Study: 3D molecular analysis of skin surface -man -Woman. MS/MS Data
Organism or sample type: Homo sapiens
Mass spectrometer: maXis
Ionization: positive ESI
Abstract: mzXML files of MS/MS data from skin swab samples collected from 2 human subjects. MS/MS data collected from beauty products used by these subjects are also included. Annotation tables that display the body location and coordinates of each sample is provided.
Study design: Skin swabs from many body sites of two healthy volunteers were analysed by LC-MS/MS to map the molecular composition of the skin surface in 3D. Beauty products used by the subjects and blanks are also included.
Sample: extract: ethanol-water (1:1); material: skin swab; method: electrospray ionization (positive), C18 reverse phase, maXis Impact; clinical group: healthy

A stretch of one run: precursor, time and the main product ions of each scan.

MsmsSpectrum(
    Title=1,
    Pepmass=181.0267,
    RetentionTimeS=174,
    ms2=[(82.924, 11), (85.034, 65), (91.971, 45), (137.027, 100), (140.055, 84), (141.955, 55), (152.071, 91), (153.052, 69)]
)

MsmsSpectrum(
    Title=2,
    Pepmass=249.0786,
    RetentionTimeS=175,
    ms2=[(102.046, 43), (105.067, 28), (131.082, 55), (140.065, 54), (145.075, 67), (154.031, 39), (159.084, 36), (160.047, 46), (169.055, 50), (169.079, 63), (172.140, 30), (176.078, 55), (189.017, 43), (199.074, 28), (203.072, 42), (203.248, 8), (204.076, 100), (206.132, 26), (208.998, 54), (215.181, 93), (216.140, 53), (221.029, 36), (221.114, 45), (231.136, 66), (247.056, 50)]
)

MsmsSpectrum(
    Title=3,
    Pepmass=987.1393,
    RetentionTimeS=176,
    ms2=[(170.019, 16), (263.059, 12), (343.106, 14), (383.202, 13), (410.225, 14), (425.981, 13), (469.147, 19), (503.149, 14), (505.132, 100), (505.175, 26), (506.140, 31), (507.136, 14), (518.959, 14), (519.163, 16), (526.227, 15), (527.017, 18), (537.017, 16), (561.034, 14), (595.173, 13), (608.238, 15), (698.954, 15), (765.295, 13), (794.532, 19), (802.116, 20), (882.633, 15), (921.992, 17), (978.424, 14), (985.413, 15)]
)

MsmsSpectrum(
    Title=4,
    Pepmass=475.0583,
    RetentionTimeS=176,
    ms2=[(123.045, 78), (137.055, 58), (201.118, 96), (202.126, 49), (251.135, 67), (256.164, 62), (267.099, 80), (279.134, 62), (287.991, 45), (294.111, 73), (295.210, 71), (315.106, 78), (319.714, 65), (324.105, 64), (332.157, 91), (352.109, 60), (354.169, 85), (354.967, 64), (362.413, 56), (364.108, 55), (386.226, 51), (414.263, 76), (416.138, 100), (416.954, 40), (419.118, 75), (441.189, 82), (460.200, 65), (473.202, 64)]
)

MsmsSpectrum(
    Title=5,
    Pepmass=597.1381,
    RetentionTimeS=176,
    ms2=[(145.063, 38), (159.084, 43), (167.074, 45), (176.969, 36), (181.055, 32), (199.069, 35), (206.052, 43), (233.077, 38), (244.038, 35), (247.078, 38), (248.079, 82), (249.110, 100), (251.135, 47), (263.108, 36), (267.120, 98), (274.047, 47), (320.002, 41), (342.185, 32), (353.237, 32), (355.139, 38), (373.123, 42), (388.156, 40), (405.147, 31), (417.080, 42), (417.158, 32), (457.192, 35), (507.160, 35), (579.176, 32)]
)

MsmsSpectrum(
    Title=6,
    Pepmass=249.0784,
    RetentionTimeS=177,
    ms2=[(110.853, 98), (115.057, 82), (116.064, 88), (146.040, 65), (157.065, 100), (161.055, 82), (165.136, 80), (168.924, 84), (169.154, 29), (170.074, 57), (187.061, 96), (189.082, 75), (191.110, 65), (193.082, 80), (194.947, 76), (201.053, 61), (202.891, 78), (203.961, 96), (205.860, 33), (221.115, 73), (231.055, 65), (232.079, 98), (234.090, 86)]
)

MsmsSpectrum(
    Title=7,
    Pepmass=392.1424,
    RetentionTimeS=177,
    ms2=[(98.989, 43), (107.049, 26), (116.994, 26), (138.092, 30), (161.058, 52), (163.069, 29), (179.066, 24), (189.069, 26), (219.101, 29), (231.052, 32), (239.109, 29), (240.995, 24), (251.088, 26), (256.992, 34), (260.149, 100), (261.152, 31), (286.070, 39), (301.099, 26), (315.082, 27), (316.050, 32), (317.017, 24), (329.107, 40), (331.265, 34), (346.094, 36), (348.118, 24), (349.150, 32), (352.199, 41), (375.132, 26)]
)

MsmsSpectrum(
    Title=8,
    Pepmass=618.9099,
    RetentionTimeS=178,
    ms2=[(126.058, 72), (131.007, 61), (131.055, 57), (159.115, 57), (184.053, 75), (199.064, 100), (205.125, 55), (212.996, 72), (279.080, 58), (311.090, 59), (325.189, 55), (343.169, 58), (359.103, 52), (365.199, 68), (378.214, 54), (404.952, 54), (430.668, 67), (440.134, 72), (491.186, 65), (497.157, 74), (504.267, 68), (540.283, 64), (543.349, 64), (584.183, 70), (599.093, 54), (599.366, 61), (611.320, 64), (615.988, 80)]
)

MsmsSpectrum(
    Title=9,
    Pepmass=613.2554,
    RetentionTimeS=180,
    ms2=[(134.935, 68), (140.046, 79), (181.045, 72), (183.150, 69), (209.084, 63), (230.044, 71), (233.084, 82), (247.078, 85), (268.021, 85), (279.100, 69), (294.897, 68), (355.054, 62), (367.156, 63), (374.852, 66), (417.098, 71), (435.073, 57), (436.157, 58), (461.052, 68), (466.055, 65), (519.110, 63), (529.768, 80), (547.034, 57), (551.146, 89), (564.524, 98), (569.143, 63), (593.380, 57), (608.520, 100), (611.235, 66)]
)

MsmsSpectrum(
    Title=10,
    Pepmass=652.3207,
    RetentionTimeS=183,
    ms2=[(89.904, 42), (112.087, 37), (114.089, 40), (169.098, 32), (177.108, 40), (190.965, 38), (198.986, 41), (205.046, 36), (209.080, 40), (240.058, 47), (253.111, 50), (275.159, 37), (283.154, 38), (309.184, 46), (311.207, 43), (337.171, 36), (367.203, 31), (393.192, 35), (395.164, 32), (421.842, 31), (489.293, 40), (549.355, 32), (579.204, 33), (592.248, 32), (617.368, 33), (635.289, 31), (635.383, 100), (636.388, 39)]
)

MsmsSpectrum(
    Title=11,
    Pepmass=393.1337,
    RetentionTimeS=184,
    ms2=[(121.030, 69), (122.911, 44), (140.051, 47), (149.026, 51), (175.135, 68), (177.076, 49), (197.023, 64), (197.076, 49), (219.150, 53), (221.045, 74), (226.081, 83), (234.182, 81), (235.127, 56), (260.158, 100), (273.008, 54), (282.100, 72), (294.095, 47), (301.087, 56), (301.194, 56), (302.054, 72), (307.996, 50), (311.169, 61), (319.104, 47), (327.123, 67), (346.029, 46), (357.237, 50), (359.025, 51), (391.205, 64)]
)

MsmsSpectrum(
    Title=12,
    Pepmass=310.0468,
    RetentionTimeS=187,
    ms2=[(110.978, 85), (123.870, 93), (157.126, 61), (181.059, 66), (185.081, 92), (186.948, 51), (203.039, 89), (212.074, 79), (214.888, 61), (221.030, 67), (226.081, 66), (231.078, 66), (249.034, 75), (249.107, 59), (263.092, 100), (263.105, 72), (265.127, 93), (269.143, 61), (270.022, 64), (270.964, 67), (271.266, 80), (291.099, 59), (291.161, 75), (291.297, 59), (293.120, 59), (301.826, 51), (307.976, 74), (308.153, 74)]
)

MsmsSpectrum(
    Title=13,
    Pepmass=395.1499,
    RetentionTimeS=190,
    ms2=[(103.034, 38), (113.022, 41), (153.003, 62), (162.063, 44), (162.141, 29), (183.067, 37), (207.099, 32), (209.077, 38), (217.069, 38), (223.088, 31), (249.122, 35), (256.079, 39), (263.067, 44), (275.143, 38), (328.099, 32), (336.105, 36), (336.232, 27), (361.344, 33), (365.193, 42), (368.065, 32), (370.938, 35), (376.102, 33), (379.156, 39), (392.309, 33), (393.117, 28), (393.185, 100), (393.220, 44), (395.150, 43)]
)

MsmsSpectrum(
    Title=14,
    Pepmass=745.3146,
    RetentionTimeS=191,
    ms2=[(133.086, 58), (155.070, 78), (235.090, 60), (252.083, 70), (305.140, 68), (308.035, 62), (333.040, 70), (339.128, 65), (343.115, 57), (353.161, 53), (353.295, 55), (391.974, 67), (412.083, 57), (428.134, 53), (470.167, 80), (497.017, 67), (535.035, 73), (546.077, 87), (607.192, 90), (627.191, 68), (638.156, 83), (653.176, 55), (653.237, 100), (713.255, 67), (718.141, 57), (719.144, 73), (724.468, 58), (743.279, 65)]
)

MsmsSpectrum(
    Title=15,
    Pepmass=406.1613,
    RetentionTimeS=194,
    ms2=[(117.087, 25), (123.043, 22), (141.047, 38), (201.082, 27), (209.065, 27), (209.840, 24), (210.111, 26), (235.920, 30), (241.191, 31), (278.101, 33), (279.017, 24), (298.118, 28), (298.682, 28), (323.226, 23), (342.194, 27), (355.208, 23), (373.217, 34), (374.136, 25), (377.148, 21), (377.210, 21), (389.162, 21), (391.375, 21), (395.224, 100), (395.269, 34), (396.226, 26), (403.209, 21), (403.733, 39), (404.236, 23)]
)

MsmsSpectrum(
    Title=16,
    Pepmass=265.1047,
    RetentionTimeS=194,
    ms2=[(97.066, 67), (156.140, 58), (161.137, 52), (165.172, 27), (171.114, 70), (173.058, 53), (174.102, 62), (175.024, 74), (205.091, 41), (209.117, 56), (209.186, 83), (209.264, 26), (210.117, 83), (213.028, 24), (220.956, 68), (231.925, 56), (232.043, 52), (232.125, 15), (246.119, 68), (247.251, 50), (249.141, 47), (249.163, 70), (250.068, 48), (263.080, 44), (263.123, 100), (263.151, 59)]
)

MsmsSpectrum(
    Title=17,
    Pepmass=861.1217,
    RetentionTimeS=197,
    ms2=[(183.053, 79), (183.110, 85), (192.025, 92), (225.089, 72), (243.020, 77), (246.073, 70), (299.094, 70), (337.185, 68), (340.077, 68), (353.231, 79), (382.005, 81), (435.169, 81), (487.116, 91), (497.178, 94), (497.690, 70), (498.187, 72), (500.193, 75), (519.140, 92), (579.212, 66), (589.022, 77), (610.819, 66), (661.489, 77), (681.120, 81), (682.730, 68), (685.791, 100), (741.282, 75), (742.204, 70), (753.106, 72)]
)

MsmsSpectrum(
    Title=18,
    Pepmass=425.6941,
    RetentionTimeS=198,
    ms2=[(150.022, 29), (175.006, 29), (177.112, 30), (189.059, 33), (206.124, 30), (209.079, 46), (232.130, 40), (251.076, 37), (267.282, 33), (292.092, 41), (295.189, 33), (309.215, 29), (323.297, 30), (326.104, 31), (333.097, 37), (347.121, 33), (355.234, 36), (359.032, 29), (365.949, 44), (385.223, 62), (386.079, 30), (390.238, 31), (395.111, 38), (396.132, 36), (406.255, 40), (417.238, 100), (417.737, 45), (423.237, 36)]
)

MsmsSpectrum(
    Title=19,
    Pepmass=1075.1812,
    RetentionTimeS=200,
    ms2=[(154.093, 46), (224.143, 40), (224.280, 37), (233.083, 40), (256.301, 50), (271.091, 42), (318.038, 30), (343.018, 30), (354.102, 38), (430.907, 31), (447.140, 34), (489.128, 30), (502.985, 32), (515.205, 48), (519.105, 35), (547.144, 38), (549.159, 100), (550.184, 45), (589.228, 31), (594.849, 31), (611.093, 50), (647.040, 32), (651.588, 45), (717.237, 33), (883.208, 38), (906.174, 50), (1029.321, 36), (1070.111, 33)]
)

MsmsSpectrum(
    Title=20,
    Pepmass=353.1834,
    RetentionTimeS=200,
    ms2=[(135.076, 32), (147.977, 24), (173.074, 26), (184.099, 33), (193.085, 28), (194.009, 29), (213.027, 12), (224.012, 5), (225.133, 28), (237.110, 34), (239.137, 12), (241.168, 37), (255.032, 25), (261.059, 28), (261.088, 45), (279.077, 40), (279.130, 33), (291.086, 28), (293.208, 25), (334.209, 21), (335.214, 27), (351.176, 74), (351.215, 100), (351.284, 36)]
)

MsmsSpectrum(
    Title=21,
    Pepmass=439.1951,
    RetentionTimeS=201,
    ms2=[(159.082, 38), (167.070, 30), (211.121, 42), (230.149, 38), (233.074, 23), (234.142, 39), (249.111, 33), (250.112, 20), (260.925, 27), (275.049, 33), (276.166, 45), (303.012, 35), (305.097, 23), (309.191, 51), (335.236, 49), (345.185, 27), (348.208, 32), (358.097, 31), (372.117, 48), (386.293, 34), (393.214, 23), (396.064, 26), (397.126, 31), (406.242, 41), (406.430, 20), (428.754, 41), (437.209, 22), (437.252, 100)]
)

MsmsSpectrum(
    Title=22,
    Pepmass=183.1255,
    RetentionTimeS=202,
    ms2=[(97.968, 17), (100.077, 15), (116.947, 12), (125.982, 14), (141.960, 14), (143.994, 14), (156.138, 100), (156.174, 13), (156.177, 16), (157.143, 14), (159.974, 12), (181.061, 20), (181.085, 14)]
)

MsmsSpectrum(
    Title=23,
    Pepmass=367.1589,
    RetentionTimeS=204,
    ms2=[(134.058, 36), (148.959, 21), (161.176, 31), (163.817, 39), (175.986, 48), (182.002, 40), (189.088, 46), (196.102, 33), (242.982, 41), (245.127, 37), (251.130, 91), (252.126, 100), (257.998, 31), (274.063, 24), (282.103, 35), (290.146, 23), (305.750, 28), (309.168, 61), (323.075, 19), (336.698, 52), (350.997, 39), (363.012, 24), (365.092, 12), (365.135, 43), (365.190, 54), (365.228, 36), (367.161, 88)]
)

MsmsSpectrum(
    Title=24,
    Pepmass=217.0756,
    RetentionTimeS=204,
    ms2=[(103.026, 85), (126.958, 60), (146.994, 85), (152.981, 87), (173.066, 100), (174.982, 63), (181.045, 63), (196.079, 100), (215.103, 67)]
)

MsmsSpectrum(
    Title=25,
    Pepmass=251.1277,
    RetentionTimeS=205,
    ms2=[(101.952, 63), (111.050, 79), (131.000, 38), (147.083, 32), (157.100, 57), (176.186, 8), (178.991, 56), (189.162, 46), (208.058, 100), (232.072, 38), (237.094, 39)]
)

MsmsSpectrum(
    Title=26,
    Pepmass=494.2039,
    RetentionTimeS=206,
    ms2=[(129.105, 28), (135.045, 28), (207.043, 32), (211.097, 29), (219.060, 29), (225.004, 41), (228.136, 41), (236.956, 29), (254.139, 48), (265.170, 45), (267.157, 29), (276.151, 35), (293.230, 34), (298.178, 39), (339.096, 38), (349.202, 29), (404.974, 31), (420.940, 41), (433.263, 38), (454.277, 31), (472.137, 32), (476.866, 29), (483.292, 37), (483.777, 45), (484.276, 32), (491.256, 73), (491.796, 33), (492.297, 100)]
)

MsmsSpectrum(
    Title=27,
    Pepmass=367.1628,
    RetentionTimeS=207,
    ms2=[(165.089, 31), (174.072, 43), (175.975, 33), (224.097, 25), (233.122, 27), (234.116, 28), (239.739, 22), (245.151, 23), (251.123, 100), (291.156, 28), (291.180, 47), (293.130, 20), (306.083, 10), (306.251, 14), (306.756, 15), (306.996, 35), (307.202, 26), (309.162, 33), (309.196, 25), (309.942, 9), (319.148, 22), (331.185, 30), (348.956, 36), (351.212, 25), (365.106, 33), (365.140, 45), (365.185, 83), (365.258, 48)]
)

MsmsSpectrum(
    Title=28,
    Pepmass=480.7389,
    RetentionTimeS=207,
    ms2=[(149.019, 71), (152.000, 58), (188.096, 88), (210.112, 65), (223.089, 58), (236.993, 56), (244.152, 75), (249.076, 61), (259.114, 81), (265.096, 57), (274.174, 76), (281.147, 57), (289.894, 60), (300.091, 57), (301.122, 53), (310.170, 60), (311.173, 56), (367.204, 64), (387.959, 65), (406.798, 72), (421.189, 56), (426.161, 86), (435.888, 78), (436.129, 68), (439.756, 79), (459.158, 74), (463.800, 100), (472.783, 68)]
)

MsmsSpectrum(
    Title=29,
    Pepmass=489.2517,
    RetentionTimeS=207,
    ms2=[(115.033, 37), (168.071, 51), (203.057, 51), (207.029, 38), (223.071, 48), (225.039, 45), (233.079, 49), (247.055, 42), (260.159, 44), (267.209, 51), (295.186, 41), (299.092, 46), (311.173, 41), (327.253, 43), (337.153, 35), (340.875, 40), (345.091, 38), (356.065, 36), (423.114, 39), (433.242, 41), (463.179, 41), (473.180, 40), (473.812, 36), (480.787, 51), (480.799, 39), (480.812, 66), (483.282, 100), (487.227, 60)]
)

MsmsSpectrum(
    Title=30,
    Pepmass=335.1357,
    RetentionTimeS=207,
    ms2=[(99.004, 79), (167.071, 75), (175.940, 100), (177.111, 68), (181.055, 76), (182.969, 49), (207.003, 71), (244.992, 63), (265.144, 54), (273.019, 43), (273.098, 90), (274.115, 51), (292.090, 44), (305.151, 49), (306.045, 59), (313.081, 56), (319.881, 54), (323.675, 78), (333.164, 98)]
)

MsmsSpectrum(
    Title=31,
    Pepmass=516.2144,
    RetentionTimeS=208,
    ms2=[(133.087, 25), (177.116, 27), (181.124, 27), (207.141, 30), (217.108, 25), (232.132, 28), (236.072, 34), (254.145, 31), (265.158, 32), (301.112, 27), (309.186, 27), (341.213, 29), (354.126, 25), (359.957, 28), (360.090, 24), (385.963, 26), (426.152, 26), (440.983, 30), (445.209, 28), (451.106, 27), (456.893, 27), (474.548, 28), (505.297, 51), (506.308, 34), (512.784, 24), (513.270, 26), (513.804, 100), (514.303, 64)]
)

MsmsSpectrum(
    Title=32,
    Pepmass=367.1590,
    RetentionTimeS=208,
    ms2=[(123.044, 47), (164.081, 44), (169.099, 32), (207.099, 57), (239.234, 27), (251.121, 33), (255.145, 44), (262.916, 41), (292.917, 34), (305.095, 100), (309.161, 80), (326.940, 51), (349.201, 40), (350.117, 14), (352.208, 39), (365.187, 45), (365.437, 29)]
)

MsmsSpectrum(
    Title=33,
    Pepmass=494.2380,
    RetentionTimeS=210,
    ms2=[(115.078, 60), (133.084, 64), (177.112, 58), (207.071, 70), (211.062, 62), (215.987, 58), (221.081, 49), (221.137, 53), (226.974, 56), (243.157, 100), (245.188, 61), (265.160, 62), (267.091, 75), (284.099, 56), (295.168, 84), (310.197, 48), (315.091, 57), (331.202, 53), (335.066, 49), (389.155, 48), (418.131, 74), (419.251, 56), (422.164, 66), (428.764, 62), (439.329, 52), (454.238, 64), (457.262, 57), (459.285, 61)]
)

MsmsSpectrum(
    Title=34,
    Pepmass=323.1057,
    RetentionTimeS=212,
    ms2=[(102.030, 39), (159.111, 30), (160.136, 54), (167.179, 29), (177.084, 38), (179.912, 45), (188.128, 29), (211.145, 32), (219.017, 31), (223.171, 32), (236.973, 28), (249.113, 29), (259.019, 57), (262.080, 54), (263.086, 43), (278.954, 31), (283.304, 48), (285.278, 100), (286.135, 38), (289.155, 35), (292.082, 52), (301.795, 51), (303.151, 33), (307.200, 40), (309.118, 29), (321.172, 71), (321.240, 30), (321.304, 52)]
)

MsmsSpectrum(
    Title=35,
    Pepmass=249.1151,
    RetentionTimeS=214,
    ms2=[(126.021, 100), (141.158, 16), (144.055, 40), (144.937, 40), (146.997, 73), (151.112, 22), (158.982, 91), (169.904, 84), (183.091, 75), (187.918, 80), (188.958, 67), (209.011, 96), (216.135, 38), (219.170, 73), (225.038, 82), (225.143, 98), (231.096, 69), (232.077, 76), (247.086, 98), (247.163, 80)]
)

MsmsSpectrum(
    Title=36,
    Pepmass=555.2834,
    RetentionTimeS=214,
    ms2=[(89.961, 48), (116.963, 61), (121.026, 48), (131.067, 58), (165.073, 49), (165.091, 56), (203.107, 46), (219.097, 44), (229.158, 60), (285.116, 49), (327.115, 45), (331.113, 52), (355.103, 45), (415.745, 55), (429.739, 55), (442.093, 61), (470.152, 51), (489.005, 53), (490.810, 65), (526.497, 56), (537.280, 56), (538.169, 56), (543.246, 70), (546.590, 60), (547.333, 49), (549.310, 46), (553.293, 65), (553.324, 100)]
)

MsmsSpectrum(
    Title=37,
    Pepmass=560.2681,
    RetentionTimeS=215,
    ms2=[(133.085, 46), (146.094, 62), (199.123, 52), (221.136, 100), (257.048, 41), (265.164, 88), (305.167, 43), (329.094, 47), (331.208, 61), (336.089, 47), (341.215, 65), (376.232, 39), (421.072, 58), (441.332, 41), (459.275, 53), (506.359, 43), (516.311, 45), (516.818, 52), (522.310, 40), (526.497, 59), (528.654, 42), (535.161, 56), (538.180, 41), (546.604, 42), (550.304, 41), (557.163, 46), (557.830, 43), (558.244, 44)]
)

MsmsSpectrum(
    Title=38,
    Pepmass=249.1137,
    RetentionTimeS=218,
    ms2=[(96.961, 79), (110.985, 92), (124.965, 60), (139.984, 83), (152.060, 79), (165.936, 12), (179.126, 54), (191.122, 92), (193.122, 63), (229.197, 73), (230.099, 92), (230.138, 100), (230.262, 52), (247.135, 90)]
)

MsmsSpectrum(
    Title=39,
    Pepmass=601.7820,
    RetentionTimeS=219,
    ms2=[(102.070, 66), (111.070, 59), (133.083, 60), (168.827, 100), (178.055, 66), (188.109, 69), (209.040, 66), (221.138, 80), (283.144, 63), (327.133, 71), (353.217, 59), (362.001, 67), (383.160, 74), (397.246, 76), (428.256, 66), (429.830, 63), (435.122, 61), (463.100, 74), (483.263, 74), (507.802, 60), (526.488, 64), (536.202, 64), (548.816, 67), (554.185, 67), (569.702, 59), (593.838, 80), (599.372, 70), (599.867, 63)]
)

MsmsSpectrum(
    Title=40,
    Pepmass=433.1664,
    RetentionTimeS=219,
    ms2=[(107.048, 36), (131.049, 22), (133.041, 19), (145.067, 37), (147.077, 18), (157.072, 18), (159.086, 24), (173.057, 19), (185.097, 29), (187.110, 25), (189.131, 18), (203.076, 17), (206.056, 17), (222.141, 19), (241.086, 21), (253.120, 17), (304.980, 22), (307.166, 100), (308.175, 34), (323.079, 17), (349.175, 45), (351.211, 19), (361.179, 45), (379.184, 27), (394.103, 21), (396.239, 19), (403.696, 19), (411.226, 22)]
)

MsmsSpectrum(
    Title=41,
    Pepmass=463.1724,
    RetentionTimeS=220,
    ms2=[(107.052, 47), (123.090, 33), (129.100, 28), (131.079, 31), (141.071, 33), (169.070, 37), (175.075, 34), (207.068, 40), (209.117, 28), (213.124, 29), (235.100, 38), (251.158, 31), (263.125, 32), (265.811, 40), (275.106, 28), (283.164, 36), (307.002, 34), (307.172, 100), (314.931, 36), (322.243, 40), (331.216, 35), (349.170, 67), (355.166, 35), (371.661, 40), (402.154, 29), (409.206, 36), (425.161, 36), (444.716, 34)]
)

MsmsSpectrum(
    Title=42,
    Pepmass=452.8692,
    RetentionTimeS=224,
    ms2=[(108.028, 34), (124.077, 39), (177.117, 68), (192.123, 40), (199.121, 43), (210.120, 35), (221.139, 64), (226.067, 32), (254.141, 61), (269.085, 31), (279.820, 37), (298.163, 41), (335.124, 36), (343.016, 54), (366.951, 34), (370.217, 32), (389.720, 34), (409.141, 33), (412.147, 32), (414.259, 33), (440.268, 35), (441.256, 39), (445.242, 36), (447.248, 37), (447.275, 42), (450.243, 41), (451.219, 53), (451.262, 100)]
)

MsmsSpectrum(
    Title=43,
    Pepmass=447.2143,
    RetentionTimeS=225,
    ms2=[(113.059, 33), (124.077, 41), (133.084, 100), (135.091, 45), (139.049, 32), (147.080, 38), (155.099, 31), (177.112, 62), (188.098, 32), (190.131, 46), (199.128, 45), (206.108, 32), (212.133, 33), (232.123, 39), (233.070, 34), (249.107, 37), (265.166, 56), (309.203, 34), (344.108, 50), (379.129, 40), (387.234, 32), (389.067, 36), (409.122, 46), (427.315, 32), (429.308, 33), (433.328, 37), (433.415, 34), (443.967, 33)]
)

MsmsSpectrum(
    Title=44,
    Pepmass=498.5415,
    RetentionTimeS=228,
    ms2=[(155.106, 45), (162.066, 45), (188.115, 41), (211.125, 56), (221.139, 56), (243.151, 54), (254.145, 49), (265.166, 41), (291.172, 48), (299.147, 45), (300.191, 50), (411.240, 49), (435.223, 39), (439.030, 38), (441.153, 92), (461.279, 50), (476.939, 54), (479.275, 47), (479.467, 40), (490.282, 46), (491.280, 100), (491.943, 48), (496.947, 80), (496.982, 57)]
)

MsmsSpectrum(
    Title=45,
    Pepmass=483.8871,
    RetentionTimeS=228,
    ms2=[(133.085, 73), (181.065, 50), (183.103, 54), (221.138, 82), (222.135, 53), (224.070, 52), (232.126, 100), (235.109, 47), (243.148, 62), (260.987, 50), (266.165, 47), (274.184, 48), (278.846, 48), (289.075, 48), (296.195, 54), (317.182, 54), (325.183, 51), (340.104, 50), (346.192, 58), (437.127, 51), (441.151, 83), (453.937, 47), (465.566, 48), (469.309, 47), (476.940, 58), (477.279, 65), (481.265, 69), (482.286, 57)]
)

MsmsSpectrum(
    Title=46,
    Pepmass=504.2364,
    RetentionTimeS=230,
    ms2=[(117.093, 38), (125.081, 38), (130.986, 42), (133.087, 40), (146.095, 51), (177.115, 43), (199.125, 82), (219.129, 46), (221.138, 40), (243.153, 73), (254.138, 39), (265.165, 100), (271.168, 46), (287.173, 41), (300.863, 40), (309.185, 51), (311.316, 38), (316.696, 37), (367.875, 41), (417.684, 37), (441.156, 53), (459.286, 38), (461.061, 39), (483.654, 40), (484.284, 39), (484.801, 39), (502.157, 42), (502.287, 38)]
)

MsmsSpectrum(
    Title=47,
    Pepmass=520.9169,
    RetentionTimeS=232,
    ms2=[(89.062, 24), (124.082, 23), (133.086, 55), (134.093, 23), (155.099, 43), (175.018, 24), (177.113, 97), (178.115, 48), (199.125, 74), (212.133, 25), (221.139, 63), (232.123, 28), (240.926, 22), (243.151, 100), (250.044, 23), (265.166, 91), (266.182, 32), (302.190, 26), (311.193, 23), (323.860, 25), (367.863, 26), (375.238, 23), (393.212, 33), (397.242, 24), (489.588, 24), (498.494, 40), (518.626, 23), (518.971, 31)]
)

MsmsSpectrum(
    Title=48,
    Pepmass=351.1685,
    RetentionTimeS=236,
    ms2=[(117.984, 60), (148.983, 51), (184.071, 45), (265.915, 63), (273.999, 58), (290.060, 74), (292.059, 48), (293.145, 52), (305.088, 77), (318.096, 77), (333.195, 46), (335.339, 67), (346.100, 36), (349.156, 63), (349.200, 100)]
)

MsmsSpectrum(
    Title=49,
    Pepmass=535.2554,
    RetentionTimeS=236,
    ms2=[(168.070, 61), (177.119, 51), (181.049, 78), (199.124, 75), (217.085, 54), (221.143, 72), (240.099, 60), (243.242, 61), (265.169, 61), (323.857, 62), (327.209, 58), (332.209, 79), (337.134, 54), (391.210, 56), (393.216, 61), (414.125, 54), (416.221, 62), (429.167, 54), (433.150, 58), (438.121, 62), (477.929, 56), (479.182, 61), (487.283, 90), (493.001, 75), (494.274, 81), (515.129, 72), (533.176, 60), (533.226, 100)]
)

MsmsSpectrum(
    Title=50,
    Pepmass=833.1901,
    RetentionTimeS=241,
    ms2=[(165.056, 50), (175.033, 95), (203.034, 43), (207.063, 41), (219.059, 43), (220.188, 42), (233.085, 42), (251.070, 53), (267.000, 47), (313.102, 48), (319.151, 50), (336.083, 54), (357.176, 41), (427.279, 46), (453.147, 54), (550.926, 43), (559.190, 42), (571.128, 60), (586.604, 42), (620.172, 57), (666.826, 48), (692.292, 42), (700.925, 53), (701.188, 47), (705.964, 41), (733.215, 69), (821.887, 85), (831.276, 100)]
)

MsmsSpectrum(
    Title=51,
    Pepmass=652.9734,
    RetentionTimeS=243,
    ms2=[(133.087, 37), (144.079, 34), (153.125, 34), (178.105, 40), (221.140, 34), (243.049, 37), (243.155, 37), (253.083, 35), (265.166, 39), (331.202, 40), (339.123, 38), (416.144, 33), (441.273, 64), (489.046, 41), (503.258, 34), (529.339, 37), (562.998, 48), (563.366, 33), (593.778, 34), (603.377, 36), (615.341, 34), (616.660, 36), (628.679, 40), (631.676, 40), (632.031, 40), (651.018, 46), (651.049, 63), (651.385, 100)]
)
